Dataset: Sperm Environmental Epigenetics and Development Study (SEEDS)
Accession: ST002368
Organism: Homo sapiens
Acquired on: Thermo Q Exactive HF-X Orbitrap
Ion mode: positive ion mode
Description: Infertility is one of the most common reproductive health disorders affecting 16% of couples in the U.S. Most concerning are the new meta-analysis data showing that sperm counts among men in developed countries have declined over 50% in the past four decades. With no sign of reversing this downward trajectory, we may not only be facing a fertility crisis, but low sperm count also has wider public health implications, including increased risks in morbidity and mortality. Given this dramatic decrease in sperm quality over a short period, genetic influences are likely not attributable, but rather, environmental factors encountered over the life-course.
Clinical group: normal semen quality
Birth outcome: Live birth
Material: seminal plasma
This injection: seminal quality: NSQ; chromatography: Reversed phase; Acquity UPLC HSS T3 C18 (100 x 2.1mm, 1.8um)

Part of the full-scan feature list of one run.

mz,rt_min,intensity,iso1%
356.0974,1.57,6.1e6,-
181.0735,1.57,5.3e6,-
108.0808,1.57,5.2e6,-
361.1392,1.57,5.0e6,-
117.0569,1.57,4.3e6,-
135.0680,1.57,4.2e6,-
266.7960,1.57,3.1e6,-
93.0700,1.57,3.0e6,-
119.0517,1.57,2.9e6,-
164.0706,1.57,2.8e6,-
184.0601,1.57,2.4e6,-
94.0652,1.57,1.9e6,-
190.1073,1.57,1.6e6,-
171.1493,1.57,9.3e5,-
246.1447,1.58,8.3e6,-
94.0413,1.58,5.4e6,-
185.0887,1.58,4.8e6,-
371.1447,1.58,4.4e6,-
417.0743,1.58,4.2e6,-
182.6996,1.58,2.9e6,-
129.0547,1.58,1.5e6,-
597.1404,1.58,1.2e6,-
102.0465,1.58,1.2e6,-
172.0969,1.58,1.1e6,-
79.0543,1.58,1.1e6,-
219.1226,1.58,9.7e5,-
80.0495,1.58,9.0e5,-
107.0492,1.60,2.6e7,8
204.0631,1.60,2.4e7,10
373.1353,1.60,1.6e7,13
182.0970,1.60,1.3e7,14
554.2097,1.60,7.3e6,-
375.1509,1.60,6.9e6,-
266.0334,1.60,3.7e6,-
282.0058,1.60,2.9e6,-
401.1017,1.60,2.8e6,-
225.0605,1.60,2.3e6,-
166.0862,1.60,2.3e6,-
729.3274,1.60,1.5e6,-
374.1080,1.60,1.1e6,-
113.0234,1.60,1.1e6,-
239.1002,1.62,1.1e7,-
203.2231,1.62,7.0e6,-
297.0824,1.62,6.9e6,-
298.0818,1.62,1.6e6,-
281.0510,1.62,1.4e6,-
223.0637,1.64,2.1e7,-
299.0616,1.64,2.3e6,-
191.9721,1.64,1.6e6,-
129.1388,1.64,1.5e6,-
173.0446,1.64,1.0e6,-
299.0792,1.64,9.3e5,-
119.1261,1.64,9.1e5,-
322.0769,1.67,1.4e7,-
150.9690,1.67,1.1e7,-
120.9810,1.67,1.0e7,-
132.9584,1.67,1.0e7,-
136.9533,1.67,9.9e6,-
163.9767,1.67,9.0e6,-
84.9598,1.67,8.8e6,-
344.0588,1.67,8.6e6,-
149.9612,1.67,7.4e6,-
118.9428,1.67,6.7e6,-
129.0184,1.67,5.3e6,-
116.9860,1.67,4.3e6,-
98.9843,1.67,4.1e6,-
90.9478,1.67,4.0e6,-
143.0341,1.67,3.4e6,-
191.0551,1.67,3.2e6,-
164.9846,1.67,2.8e6,-
104.9635,1.67,2.8e6,-
144.9976,1.67,2.7e6,-
167.9717,1.67,2.4e6,-
148.9759,1.67,2.3e6,-
172.9926,1.67,2.2e6,-
147.0290,1.67,2.1e6,-
203.0527,1.67,2.0e6,-
177.9563,1.67,1.8e6,-
181.9883,1.67,1.8e6,-
173.0290,1.67,1.7e6,-
164.9483,1.67,1.7e6,-
108.9584,1.67,1.6e6,-
152.9694,1.67,1.2e6,-
111.0234,1.67,1.1e6,-
123.9455,1.67,1.1e6,-
176.9845,1.67,1.1e6,-
135.9455,1.67,1.1e6,-
130.9820,1.67,1.0e6,-
185.0422,1.67,1.0e6,-
125.9612,1.67,9.9e5,-
83.0216,1.67,9.9e5,-
149.0027,1.67,9.5e5,-
200.1282,1.69,2.6e7,-
215.0163,1.69,1.2e7,7
365.1673,1.69,7.5e6,33
284.0740,1.69,7.0e6,-
213.0370,1.69,2.2e6,-
192.1020,1.69,9.4e5,-
264.0503,1.71,1.5e7,-
360.2003,1.71,1.5e7,30
386.0850,1.71,1.3e7,-
115.0390,1.71,1.2e7,-
96.0081,1.71,1.1e7,-
480.8777,1.71,9.1e6,-
114.0318,1.71,7.2e6,-
213.1233,1.71,5.7e6,16
345.0016,1.71,5.4e6,-
329.0292,1.71,5.0e6,-
97.0285,1.71,4.8e6,-
345.0792,1.71,4.6e6,-
133.0496,1.71,4.3e6,-
343.9937,1.71,3.6e6,-
360.9096,1.71,3.5e6,-
318.1295,1.71,1.9e6,-
219.0798,1.71,1.2e6,-
100.0757,1.71,1.1e6,-
546.2885,1.73,1.6e7,-
273.6475,1.73,1.4e7,-
368.1564,1.73,7.6e6,-
395.1173,1.73,7.3e6,-
511.1286,1.73,7.1e6,-
86.0952,1.73,5.3e6,-
542.0583,1.73,4.7e6,-
187.1078,1.73,2.9e6,-
202.1187,1.73,2.2e6,-
262.1285,1.73,2.1e6,-
283.0326,1.73,1.8e6,-
340.1114,1.73,1.7e6,-
268.0558,1.73,1.7e6,-
182.0673,1.75,2.6e7,-
241.1546,1.75,8.5e6,14
115.0754,1.75,7.7e6,-
86.0816,1.75,4.3e6,-
70.0733,1.75,2.4e6,-
114.0914,1.75,2.4e6,-
86.0929,1.75,1.9e6,-
86.0468,1.75,1.5e6,-
86.0886,1.75,1.3e6,-
97.0649,1.75,1.3e6,-
449.2241,1.75,1.3e6,-
319.1611,1.75,1.0e6,-
70.0652,1.75,9.0e5,-
263.1964,1.76,1.8e7,-
132.1066,1.76,1.7e7,-
470.1857,1.76,9.9e6,17
132.0900,1.76,9.3e6,-
132.1086,1.76,8.7e6,-
132.1149,1.76,6.9e6,-
132.1080,1.76,6.4e6,-
204.0491,1.76,1.8e6,-
661.3155,1.76,1.7e6,-
132.1970,1.78,1.2e7,-
132.1122,1.78,1.1e7,-
132.1294,1.78,1.0e7,-
132.0929,1.78,1.0e7,-
132.0945,1.78,8.6e6,-
132.0061,1.78,8.1e6,-
453.1715,1.78,2.7e6,-
448.2038,1.80,1.6e7,19
322.0767,1.80,5.6e6,-
454.1917,1.80,1.0e6,-
136.9532,1.82,7.8e6,-
150.9689,1.82,7.5e6,-
132.9582,1.82,6.6e6,-
84.9598,1.82,5.2e6,-
129.0184,1.82,3.5e6,-
243.5790,1.82,2.3e6,-
99.0441,1.82,1.5e6,-
331.1611,1.85,2.4e7,-
157.0133,1.85,1.6e7,-
102.9703,1.85,1.2e7,-
118.1227,1.85,1.0e7,-
120.9809,1.85,8.3e6,-
111.0078,1.85,7.8e6,-
154.0476,1.85,7.7e6,-
359.1559,1.85,6.1e6,16
132.0664,1.85,4.4e6,-
315.6457,1.85,4.4e6,-
106.0500,1.85,4.3e6,-
90.0551,1.85,4.3e6,-
307.0832,1.85,3.2e6,-
358.1475,1.85,2.1e6,53
175.0238,1.85,1.9e6,-
274.9483,1.85,1.7e6,-
230.9813,1.85,1.2e6,-
262.0909,1.87,2.2e7,6
197.0057,1.87,1.1e7,-
324.1288,1.87,1.5e6,-
263.1964,1.89,2.4e7,14
132.0743,1.89,1.3e7,-
132.0894,1.89,1.3e7,-
86.0980,1.89,1.2e7,-
132.0964,1.89,1.2e7,-
132.1291,1.89,9.2e6,-
132.4841,1.89,6.2e6,-
131.7213,1.89,5.0e6,-
86.0817,1.89,3.1e6,-
317.1157,1.89,2.9e6,-
218.9875,1.89,2.7e6,-
86.0903,1.89,2.7e6,-
86.0993,1.89,2.6e6,-
86.1006,1.89,2.0e6,-
73.0285,1.89,1.6e6,-
381.1380,1.89,1.4e6,-
236.9981,1.89,1.1e6,-
344.0651,1.89,1.1e6,-
132.0735,1.90,1.2e7,-
132.1139,1.90,9.5e6,17
75.0316,1.90,2.8e6,-
432.2382,1.90,2.6e6,-
216.0543,1.90,2.3e6,-
365.1740,1.90,1.8e6,-
131.3220,1.90,1.2e6,-
447.2026,1.90,1.2e6,-
132.1111,1.93,2.1e7,8
132.0921,1.93,1.8e7,8
132.1123,1.93,1.2e7,14
132.1302,1.93,1.0e7,-
132.1970,1.93,9.3e6,-
166.0724,1.93,8.1e6,-
232.0267,1.93,2.0e6,-
301.1434,1.93,1.8e6,-
528.4212,1.93,1.8e6,-
158.1176,1.93,1.8e6,-
528.4064,1.93,1.8e6,-
285.1784,1.93,1.8e6,-
300.0841,1.93,1.0e6,-
132.0933,1.94,1.4e7,11
203.2231,1.94,5.6e6,-
176.0659,1.94,4.9e6,-
132.1154,1.94,4.6e6,-
112.1122,1.94,1.1e6,-
244.0791,1.94,1.1e6,-
339.0977,1.94,1.0e6,-
132.1059,1.97,1.9e7,-
132.1078,1.97,1.1e7,-
132.0748,1.97,5.0e6,-
203.0526,1.97,1.9e6,-
390.1869,1.99,1.8e6,-
102.9703,2.01,1.1e7,-
132.9583,2.01,6.4e6,-
198.0737,2.01,1.8e6,-
158.0813,2.01,1.7e6,-
230.1135,2.01,1.3e6,-
434.2016,2.01,9.4e5,-
164.0567,2.04,1.3e7,-
231.0976,2.04,1.2e7,11
338.1689,2.04,1.2e7,34
204.9795,2.04,9.3e6,-
87.0441,2.04,8.8e6,-
105.0547,2.04,7.8e6,-
189.0072,2.04,7.4e6,-
253.0794,2.04,4.0e6,-
207.0177,2.04,2.1e6,-
221.9821,2.04,1.4e6,-
161.0121,2.04,1.3e6,-
329.1637,2.04,1.1e6,-
188.1156,2.04,9.9e5,-
183.0908,2.04,8.9e5,-
259.0924,2.06,1.5e7,10
150.9689,2.06,1.1e7,-
149.9611,2.06,7.4e6,-
281.0744,2.06,5.3e6,10
140.0684,2.06,2.3e6,-
203.9717,2.06,1.7e6,-
241.0819,2.06,1.6e6,-
362.6540,2.06,1.3e6,29
362.8439,2.06,1.1e6,-
250.1110,2.06,1.0e6,-
73.0649,2.08,1.2e7,4
266.6399,2.08,8.9e6,21
257.6346,2.08,1.6e6,-
329.1456,2.08,1.5e6,-
311.1237,2.08,9.2e5,-
223.0637,2.11,2.0e7,-
118.1227,2.11,1.3e7,-
120.9810,2.11,1.2e7,-
85.0285,2.11,1.0e7,-
91.0391,2.11,5.1e6,-
90.9478,2.11,4.6e6,-
127.0391,2.11,3.9e6,-
98.9843,2.11,3.1e6,-
129.0184,2.11,2.8e6,-
144.9976,2.11,2.7e6,-
172.9925,2.11,2.2e6,-
164.9482,2.11,2.0e6,-
108.9584,2.11,1.5e6,-
115.0391,2.11,1.3e6,-
102.1152,2.11,1.3e6,-
130.9820,2.11,1.1e6,-
147.0289,2.11,1.0e6,-
125.9612,2.11,1.0e6,-
161.0446,2.11,1.0e6,-
186.1490,2.11,9.1e5,-
136.9533,2.13,1.2e7,2
118.9428,2.13,7.6e6,-
167.9717,2.13,2.9e6,-
148.9759,2.13,2.8e6,-
101.0962,2.13,2.6e6,-
177.9562,2.13,2.1e6,-
243.1215,2.13,1.5e6,-
135.9455,2.13,1.4e6,-
123.9456,2.13,1.3e6,-
227.9383,2.13,1.1e6,-
124.0395,2.13,1.1e6,-
97.0077,2.13,9.9e5,-
153.9560,2.13,9.7e5,-
229.0320,2.13,9.0e5,-
105.9349,2.13,8.9e5,-
193.0683,2.16,1.8e7,-
240.1207,2.16,2.9e6,-
144.1021,2.16,2.3e6,-
138.0551,2.16,2.2e6,-
191.9720,2.16,1.7e6,-
388.1215,2.16,1.7e6,-
294.1547,2.16,1.4e6,-
89.0598,2.16,9.9e5,-
146.9377,2.16,9.1e5,-
218.1450,2.18,3.5e6,-
159.0653,2.18,3.3e6,-
218.1331,2.18,3.1e6,-
360.9098,2.18,2.7e6,-
218.1438,2.18,2.6e6,-
219.1359,2.18,1.8e6,-
361.1605,2.18,1.5e6,-
185.0422,2.18,1.2e6,-
82.7887,2.21,5.7e6,-
129.0660,2.21,3.1e6,-
360.2004,2.21,2.7e6,28
350.1346,2.23,1.2e7,29
233.7589,2.23,9.4e6,26
342.1521,2.23,8.9e6,28
358.1208,2.23,7.9e6,24
357.6168,2.23,6.2e6,31
322.1560,2.23,4.3e6,27
390.1984,2.23,4.0e6,14
239.0831,2.23,2.5e6,30
343.1403,2.23,2.1e6,24
322.6480,2.23,1.9e6,28
82.9140,2.23,1.7e6,-
362.1246,2.23,1.6e6,37
489.2671,2.23,1.2e6,-
262.1398,2.23,1.2e6,-
546.2888,2.23,1.1e6,-
273.6478,2.23,1.0e6,24
82.9148,2.23,1.0e6,-
683.2977,2.23,9.7e5,-
112.0507,2.23,9.6e5,-
226.1187,2.23,9.2e5,-
73.4777,2.23,8.9e5,-
82.7893,2.25,4.9e6,-
189.0072,2.28,5.9e6,-
387.1510,2.28,5.5e6,16
201.0871,2.28,5.2e6,-
204.9795,2.28,4.6e6,-
127.0368,2.28,3.0e6,-
207.0177,2.28,2.8e6,-
149.0187,2.28,1.1e6,-
223.0687,2.30,1.5e6,-
394.7024,2.30,1.5e6,-
394.9532,2.30,1.1e6,-
213.0526,2.30,1.0e6,-
545.7316,2.33,1.2e7,51
120.9809,2.33,1.0e7,-
127.0503,2.33,1.7e6,-
409.1330,2.33,1.7e6,-
276.1441,2.35,4.7e6,-
150.9690,2.38,1.3e7,-
256.7576,2.38,3.2e6,30
376.6503,2.38,2.1e6,26
130.9654,2.38,1.5e6,-
384.6327,2.38,1.1e6,33
265.1183,2.40,1.3e7,11
230.1136,2.40,2.5e6,-
474.2072,2.40,2.3e6,36
730.3123,2.40,1.9e6,36
374.1195,2.40,1.6e6,-
147.0766,2.40,9.3e5,-
399.6269,2.40,9.1e5,-
129.0547,2.40,9.0e5,-
790.3585,2.42,1.4e7,-
228.5738,2.42,9.5e6,-
440.1753,2.42,5.1e6,17
236.5599,2.42,4.6e6,16
744.3279,2.42,3.6e6,31
195.1129,2.42,2.3e6,-
229.0754,2.42,1.2e6,-
386.6772,2.45,1.7e7,41
381.1566,2.45,1.6e7,33
276.7730,2.45,1.2e7,37
406.6734,2.45,1.2e7,33
366.6797,2.45,1.1e7,36
392.1478,2.45,5.2e6,30
414.6559,2.45,4.9e6,-
282.0971,2.45,3.8e6,-
761.3067,2.45,3.7e6,-
422.6419,2.45,3.6e6,-
261.4295,2.45,3.3e6,34
400.1301,2.45,3.1e6,-
383.6581,2.45,2.4e6,32
